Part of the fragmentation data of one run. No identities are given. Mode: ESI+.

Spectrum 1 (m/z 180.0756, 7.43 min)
pico 56.963 intens. 100 | pico 59.047 intens. 3 | pico 74.974 intens. 5 | pico 97.991 intens. 15 | pico 98.984 intens. 5 | pico 110.996 intens. 3 | pico 116.002 intens. 9 | pico 116.971 intens. 4 | pico 122.019 intens. 4 | pico 134.013 intens. 21 | pico 140.951 intens. 4 | pico 148.962 intens. 6 | pico 152.023 intens. 2 | pico 157.027 intens. 2

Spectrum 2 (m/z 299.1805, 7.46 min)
pico 148.057 intens. 13 | pico 157.062 intens. 84 | pico 169.054 intens. 11 | pico 177.050 intens. 16 | pico 178.058 intens. 52 | pico 186.055 intens. 37 | pico 215.086 intens. 12 | pico 233.097 intens. 19 | pico 240.233 intens. 51 | pico 250.938 intens. 10 | pico 251.108 intens. 100 | pico 258.120 intens. 16 | pico 295.103 intens. 14 | pico 299.183 intens. 72

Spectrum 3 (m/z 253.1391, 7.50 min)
pico 84.959 intens. 100 | pico 102.970 intens. 11 | pico 120.982 intens. 11 | pico 125.987 intens. 37 | pico 138.992 intens. 73 | pico 141.001 intens. 11 | pico 143.998 intens. 22 | pico 157.003 intens. 11 | pico 162.008 intens. 64 | pico 184.970 intens. 18 | pico 186.965 intens. 25 | pico 204.976 intens. 13 | pico 212.965 intens. 21 | pico 229.030 intens. 15

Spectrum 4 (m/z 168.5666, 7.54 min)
pico 78.996 intens. 24 | pico 84.959 intens. 25 | pico 86.018 intens. 13 | pico 88.981 intens. 20 | pico 97.008 intens. 64 | pico 111.995 intens. 12 | pico 120.024 intens. 27 | pico 121.000 intens. 10 | pico 125.003 intens. 13 | pico 127.123 intens. 15 | pico 128.951 intens. 11 | pico 130.009 intens. 64 | pico 138.992 intens. 18 | pico 148.019 intens. 100

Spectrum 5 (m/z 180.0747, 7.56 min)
pico 56.962 intens. 100 | pico 74.974 intens. 5 | pico 91.054 intens. 5 | pico 97.992 intens. 42 | pico 98.984 intens. 4 | pico 110.997 intens. 4 | pico 116.003 intens. 17 | pico 116.972 intens. 5 | pico 134.013 intens. 35 | pico 139.019 intens. 6 | pico 140.952 intens. 7 | pico 148.962 intens. 7 | pico 150.015 intens. 7 | pico 157.029 intens. 5

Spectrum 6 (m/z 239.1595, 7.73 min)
pico 57.068 intens. 7 | pico 81.069 intens. 3 | pico 91.054 intens. 5 | pico 139.051 intens. 6 | pico 148.056 intens. 18 | pico 149.024 intens. 11 | pico 150.015 intens. 4 | pico 157.062 intens. 100 | pico 158.062 intens. 3 | pico 158.971 intens. 4 | pico 176.981 intens. 8 | pico 194.992 intens. 10 | pico 199.998 intens. 18 | pico 203.125 intens. 9

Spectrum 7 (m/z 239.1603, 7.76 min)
pico 57.068 intens. 4 | pico 91.054 intens. 6 | pico 139.051 intens. 10 | pico 148.056 intens. 20 | pico 149.025 intens. 5 | pico 150.015 intens. 4 | pico 157.062 intens. 100 | pico 158.971 intens. 4 | pico 166.067 intens. 5 | pico 176.982 intens. 10 | pico 194.992 intens. 9 | pico 195.046 intens. 6 | pico 199.997 intens. 16 | pico 203.126 intens. 8

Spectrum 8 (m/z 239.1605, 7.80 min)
pico 57.068 intens. 7 | pico 67.053 intens. 3 | pico 91.054 intens. 3 | pico 139.052 intens. 7 | pico 148.057 intens. 18 | pico 149.024 intens. 5 | pico 150.016 intens. 4 | pico 157.062 intens. 100 | pico 158.971 intens. 5 | pico 176.981 intens. 10 | pico 181.987 intens. 6 | pico 194.992 intens. 10 | pico 199.997 intens. 19 | pico 203.125 intens. 6

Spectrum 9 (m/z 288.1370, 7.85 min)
pico 57.067 intens. 5 | pico 69.068 intens. 9 | pico 71.084 intens. 5 | pico 81.069 intens. 7 | pico 121.101 intens. 5 | pico 157.062 intens. 10 | pico 223.076 intens. 6 | pico 229.102 intens. 14 | pico 247.112 intens. 20 | pico 262.140 intens. 16 | pico 263.143 intens. 5 | pico 265.123 intens. 100 | pico 266.127 intens. 14 | pico 288.139 intens. 5

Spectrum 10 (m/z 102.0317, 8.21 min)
pico 45.030 intens. 2 | pico 55.051 intens. 5 | pico 57.068 intens. 3 | pico 59.047 intens. 19 | pico 60.042 intens. 100 | pico 60.079 intens. 5 | pico 61.027 intens. 7 | pico 61.046 intens. 3 | pico 74.095 intens. 3 | pico 83.084 intens. 2 | pico 100.076 intens. 10

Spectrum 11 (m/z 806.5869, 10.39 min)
pico 144.101 intens. 9 | pico 173.132 intens. 7 | pico 184.074 intens. 100 | pico 290.284 intens. 9 | pico 406.328 intens. 20 | pico 502.352 intens. 20 | pico 504.367 intens. 15 | pico 520.361 intens. 11 | pico 522.378 intens. 14 | pico 546.523 intens. 12 | pico 701.521 intens. 12 | pico 804.588 intens. 19

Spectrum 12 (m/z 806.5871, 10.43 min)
pico 184.075 intens. 100 | pico 406.328 intens. 13 | pico 502.351 intens. 15 | pico 504.369 intens. 17 | pico 520.369 intens. 8 | pico 522.378 intens. 13 | pico 701.513 intens. 13 | pico 804.585 intens. 14

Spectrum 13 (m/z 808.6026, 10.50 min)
pico 184.074 intens. 13 | pico 504.369 intens. 9 | pico 505.370 intens. 3 | pico 522.379 intens. 7 | pico 523.383 intens. 2 | pico 806.603 intens. 100

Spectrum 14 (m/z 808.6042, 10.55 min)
pico 184.074 intens. 19 | pico 504.368 intens. 18 | pico 505.374 intens. 6 | pico 522.379 intens. 15 | pico 703.532 intens. 5 | pico 806.603 intens. 100

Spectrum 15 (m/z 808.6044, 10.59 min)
pico 144.103 intens. 15 | pico 184.074 intens. 50 | pico 504.367 intens. 43 | pico 522.378 intens. 29 | pico 703.533 intens. 13 | pico 806.599 intens. 100

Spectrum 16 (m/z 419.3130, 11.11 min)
pico 57.068 intens. 37 | pico 71.084 intens. 54 | pico 72.088 intens. 2 | pico 85.101 intens. 31 | pico 149.024 intens. 100 | pico 150.027 intens. 8 | pico 153.055 intens. 3 | pico 167.035 intens. 10 | pico 378.334 intens. 2

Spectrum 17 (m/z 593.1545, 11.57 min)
pico 91.057 intens. 42 | pico 149.046 intens. 11 | pico 167.057 intens. 27 | pico 221.086 intens. 16 | pico 239.095 intens. 55 | pico 266.999 intens. 14 | pico 285.009 intens. 40 | pico 299.061 intens. 49 | pico 300.062 intens. 11 | pico 303.021 intens. 29 | pico 355.070 intens. 100 | pico 356.070 intens. 34 | pico 373.080 intens. 31 | pico 418.996 intens. 15

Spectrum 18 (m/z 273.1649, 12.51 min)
pico 57.068 intens. 1 | pico 81.070 intens. 1 | pico 106.065 intens. 3 | pico 137.096 intens. 1 | pico 154.066 intens. 1 | pico 167.074 intens. 9 | pico 180.082 intens. 29 | pico 182.094 intens. 2 | pico 184.075 intens. 2 | pico 212.239 intens. 1 | pico 240.231 intens. 1 | pico 247.122 intens. 1 | pico 271.152 intens. 16 | pico 273.167 intens. 100

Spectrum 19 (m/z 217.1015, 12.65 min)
pico 215.126 intens. 88 | pico 217.105 intens. 100

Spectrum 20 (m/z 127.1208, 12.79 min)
pico 55.052 intens. 47 | pico 57.068 intens. 34 | pico 60.043 intens. 13 | pico 69.068 intens. 21 | pico 72.079 intens. 100 | pico 74.096 intens. 5 | pico 82.065 intens. 9 | pico 86.097 intens. 4 | pico 99.093 intens. 4 | pico 127.124 intens. 29

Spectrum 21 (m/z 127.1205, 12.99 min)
pico 46.063 intens. 8 | pico 55.052 intens. 54 | pico 57.067 intens. 25 | pico 60.042 intens. 14 | pico 69.068 intens. 16 | pico 72.080 intens. 100 | pico 82.064 intens. 6 | pico 99.090 intens. 3 | pico 108.081 intens. 4 | pico 127.123 intens. 34

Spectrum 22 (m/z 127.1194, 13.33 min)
pico 46.062 intens. 7 | pico 54.032 intens. 4 | pico 55.052 intens. 43 | pico 57.068 intens. 18 | pico 60.043 intens. 17 | pico 72.079 intens. 100 | pico 82.064 intens. 8 | pico 86.096 intens. 5 | pico 108.081 intens. 4

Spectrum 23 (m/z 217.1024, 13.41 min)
pico 215.126 intens. 100 | pico 215.258 intens. 3 | pico 217.105 intens. 98

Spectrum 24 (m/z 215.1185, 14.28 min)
pico 55.051 intens. 36 | pico 57.068 intens. 100 | pico 70.064 intens. 28 | pico 74.059 intens. 29 | pico 83.048 intens. 32 | pico 95.086 intens. 21 | pico 99.081 intens. 13 | pico 172.169 intens. 42 | pico 213.110 intens. 87

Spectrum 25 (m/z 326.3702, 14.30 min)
pico 57.067 intens. 16 | pico 59.047 intens. 6 | pico 184.207 intens. 14 | pico 186.222 intens. 100 | pico 187.226 intens. 11

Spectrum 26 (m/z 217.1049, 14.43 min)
pico 215.126 intens. 100 | pico 215.256 intens. 4 | pico 217.105 intens. 95

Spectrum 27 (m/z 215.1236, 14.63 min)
pico 45.031 intens. 1 | pico 46.062 intens. 2 | pico 58.063 intens. 3 | pico 71.084 intens. 1 | pico 74.059 intens. 1 | pico 83.048 intens. 2 | pico 134.090 intens. 1 | pico 159.097 intens. 1 | pico 172.170 intens. 2 | pico 198.185 intens. 1 | pico 213.111 intens. 4 | pico 215.126 intens. 100

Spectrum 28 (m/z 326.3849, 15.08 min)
pico 57.068 intens. 10 | pico 59.047 intens. 6 | pico 85.100 intens. 6 | pico 98.984 intens. 5 | pico 184.207 intens. 17 | pico 186.223 intens. 100

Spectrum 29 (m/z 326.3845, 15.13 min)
pico 57.067 intens. 13 | pico 71.084 intens. 6 | pico 184.207 intens. 11 | pico 186.222 intens. 100

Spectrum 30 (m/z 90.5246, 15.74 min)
pico 45.030 intens. 5 | pico 50.012 intens. 2 | pico 55.052 intens. 100 | pico 56.963 intens. 7 | pico 65.037 intens. 4 | pico 72.080 intens. 9 | pico 73.064 intens. 64

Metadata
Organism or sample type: Taonia atomaria
Instrument: LCMS-qTOF
Preparation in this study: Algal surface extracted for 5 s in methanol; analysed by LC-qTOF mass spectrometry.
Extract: methanol, 5 s surface dip
Material: algal surface extract
Study: Taonia atomaria EMPREINTES project
Keywords: Seaweed Surface Metabolomics
MassIVE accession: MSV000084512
